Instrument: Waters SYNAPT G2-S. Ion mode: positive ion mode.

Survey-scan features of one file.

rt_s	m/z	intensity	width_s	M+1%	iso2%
281	140.961	1.6e2	12	-	-
281	98.984	1.5e2	8	-	-
281	101.940	1.4e2	4	-	-
281	109.969	1.1e2	4	-	-
281	176.985	1.0e2	3	-	-
281	125.986	3.7e2	2	-	-
282	130.065	2.2e2	5	-	-
282	114.967	1.7e2	9	-	-
282	261.129	1.2e2	3	-	-
282	98.973	1.1e2	3	-	-
283	112.955	4.2e2	4	-	-
283	100.957	4.2e2	7	-	-
283	171.149	2.3e2	3	-	-
283	112.971	1.6e2	6	-	-
283	142.961	2.5e2	3	-	-
283	155.974	1.9e2	4	-	-
283	161.095	1.7e2	3	-	-
283	195.121	2.2e2	3	-	-
283	217.859	2.0e2	4	-	-
283	100.932	1.8e2	13	-	-
283	347.815	1.5e2	9	-	-
283	177.957	1.4e2	5	-	-
283	184.994	1.1e2	3	-	-
283	173.870	1.1e2	3	-	-
284	136.930	4.4e2	2	-	-
284	236.938	2.0e2	3	-	-
284	105.034	1.4e2	4	-	-
284	86.018	1.1e2	4	-	-
284	303.883	1.1e2	3	-	-
284	138.965	1.6e2	6	-	-
284	189.935	9.6e1	3	-	-
284	428.035	9.1e1	2	-	-
284	140.967	2.1e2	2	-	-
285	161.013	2.2e2	10	-	-
285	167.918	1.5e2	4	-	-
285	92.967	1.4e2	5	-	-
285	201.864	1.1e2	4	-	-
285	181.108	9.9e1	3	-	-
285	96.938	9.8e1	3	-	-
285	193.929	4.6e2	2	-	-
285	98.969	2.5e2	1	-	-
285	247.891	2.0e2	6	-	-
285	616.648	1.4e2	2	-	-
285	233.069	8.1e1	3	-	-
285	101.950	6.9e1	3	-	-
286	213.886	1.8e2	4	-	-
286	142.961	1.1e2	2	-	-
286	250.957	8.3e1	3	-	-
286	275.887	1.6e2	3	-	-
286	222.959	1.4e2	4	-	-
286	102.955	9.2e1	4	-	-
286	214.917	4.1e2	2	-	-
286	171.148	3.3e2	2	-	-
286	192.938	1.5e2	1	-	-
286	152.980	1.3e2	3	-	-
286	125.107	1.2e2	7	-	-
286	178.121	7.9e1	3	-	-
286	624.628	1.5e2	3	-	-
286	138.992	1.2e2	4	-	-
287	208.945	2.6e2	1	-	-
287	98.971	1.5e2	2	-	-
287	279.861	1.4e2	3	-	-
287	181.932	2.8e2	2	-	-
287	117.934	1.4e2	3	-	-
287	260.937	8.1e1	4	-	-
287	183.112	3.5e2	7	-	-
287	152.056	2.9e2	3	-	-
287	197.128	1.7e2	2	-	-
287	262.856	1.1e2	14	-	-
287	413.263	2.1e2	9	-	-
287	208.942	1.8e2	12	-	-
287	141.002	1.7e2	7	-	-
287	135.992	1.4e2	13	-	-
287	173.050	1.2e2	4	-	-
287	118.086	1.2e2	4	-	-
287	127.956	9.5e1	6	-	-
288	192.943	4.6e2	6	-	-
288	218.106	3.0e2	14	-	-
288	145.035	1.4e2	7	-	-
288	166.958	1.4e2	2	-	-
288	109.969	1.2e2	5	-	-
289	151.922	3.8e2	10	-	-
289	130.066	1.9e2	4	-	-
289	301.073	1.8e2	11	-	-
290	172.979	2.5e2	4	-	-
290	428.030	2.2e2	4	-	-
290	307.860	2.2e2	4	-	-
290	261.128	1.1e2	10	-	-
291	241.883	3.6e2	8	-	-
291	161.095	1.9e2	7	-	-
291	233.079	1.5e2	4	-	-
291	230.889	3.9e2	7	-	-
291	190.933	3.2e2	7	-	-
291	218.866	2.9e2	6	-	-
291	201.886	2.6e2	5	-	-
291	181.930	3.2e2	4	-	-
291	138.971	2.2e2	7	-	-
291	158.002	1.5e2	4	-	-
291	130.064	1.2e2	4	-	-
291	194.934	8.2e1	4	-	-
